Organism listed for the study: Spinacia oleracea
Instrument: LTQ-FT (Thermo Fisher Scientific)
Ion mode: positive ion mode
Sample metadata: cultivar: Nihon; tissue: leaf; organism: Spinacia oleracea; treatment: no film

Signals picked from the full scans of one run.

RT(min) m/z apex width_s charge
18.69 502.629 2.5e4 7 -
18.69 425.303 2.1e4 7 -
18.69 460.739 1.3e4 11 -
18.69 179.869 1.2e4 16 -
18.69 539.612 1.1e4 17 -
18.69 154.173 1.1e4 14 -
18.69 134.902 1.0e4 10 -
18.69 359.725 9.2e3 5 -
18.69 179.866 7.8e3 14 -
18.72 789.796 2.4e4 14 -
18.72 269.801 2.1e4 16 -
18.72 539.601 2.0e4 16 -
18.72 349.573 2.0e4 5 -
18.72 394.910 1.8e4 11 -
18.72 215.842 1.8e4 14 -
18.72 921.421 1.7e4 10 -
18.72 269.804 1.7e4 9 -
18.72 800.524 1.7e4 7 -
18.72 460.727 1.6e4 34 -
18.72 394.899 1.5e4 14 -
18.72 215.841 1.5e4 14 -
18.72 349.693 1.5e4 9 -
18.72 179.868 1.5e4 9 -
18.72 425.286 1.5e4 11 -
18.72 215.844 1.3e4 11 -
18.72 349.469 1.2e4 7 3
18.72 359.740 1.2e4 14 -
18.72 349.796 1.2e4 7 -
18.72 539.581 1.1e4 16 -
18.72 368.579 1.1e4 35 -
18.72 800.774 9.5e3 9 -
18.72 154.173 9.1e3 16 -
18.72 614.329 8.9e3 10 -
18.72 327.699 8.6e3 11 -
18.75 786.543 2.5e4 9 2
18.75 1049.211 2.0e4 7 -
18.75 767.383 2.0e4 6 -
18.75 359.734 1.8e4 16 -
18.75 269.799 1.6e4 11 -
18.75 368.584 1.2e4 16 -
18.78 691.045 2.0e4 11 -
18.78 552.849 2.0e4 16 -
18.78 236.184 1.9e4 12 -
18.78 1267.122 1.5e4 7 -
18.78 921.402 1.5e4 9 -
18.78 425.271 1.2e4 14 -
18.78 394.889 1.1e4 14 -
18.78 309.998 1.0e4 42 -
18.78 368.568 7.7e3 18 -
18.81 691.060 2.0e4 11 -
18.81 634.743 1.6e4 7 -
18.81 789.768 1.5e4 9 -
18.84 635.144 2.2e4 7 -
18.84 406.165 2.0e4 25 -
18.84 614.262 1.7e4 12 -
18.84 552.837 1.6e4 16 -
18.84 502.582 1.0e4 9 -
18.84 460.701 9.4e3 11 -
18.87 605.519 1.2e4 7 -
18.87 394.906 1.2e4 12 -
18.87 605.317 8.1e3 7 -
18.93 614.279 1.6e4 28 -
18.93 487.193 8.2e3 7 -
18.93 266.233 7.7e3 21 -
18.96 471.187 2.0e4 9 -
18.96 719.624 1.5e4 7 2
18.99 719.875 2.0e4 9 -
18.99 648.254 2.0e4 9 -
18.99 551.353 1.3e4 25 -
18.99 641.173 1.2e4 7 -
18.99 1031.379 1.1e4 7 -
18.99 575.901 8.7e3 7 -
19.02 671.183 2.8e4 7 -
19.02 576.102 1.3e4 9 -
19.02 576.302 1.2e4 13 -
19.05 1140.659 9.1e3 23 -
19.08 540.948 2.7e4 62 -
19.11 614.857 1.9e4 11 2
19.11 381.036 8.7e3 43 -
19.14 951.264 2.2e4 9 1
19.14 698.209 1.1e4 16 -
19.14 502.613 1.1e4 20 -
19.14 425.287 1.0e4 9 -
19.17 1000.704 2.5e4 7 3
19.17 1001.705 1.6e4 7 -
19.17 1067.808 1.5e4 7 -
19.17 799.535 8.0e3 7 -
19.20 598.323 2.7e4 12 -
19.20 236.184 2.1e4 23 -
19.20 1067.474 2.0e4 7 -
19.20 541.282 1.4e4 20 -
19.20 598.753 1.1e4 10 -
19.20 308.001 1.0e4 32 -
19.20 394.887 9.8e3 22 -
19.20 625.187 9.4e3 9 -
19.20 1149.428 9.0e3 7 -
19.23 552.842 2.7e4 8 -
19.23 502.583 2.1e4 8 -
19.23 598.610 2.0e4 10 -
19.23 425.265 2.0e4 8 -
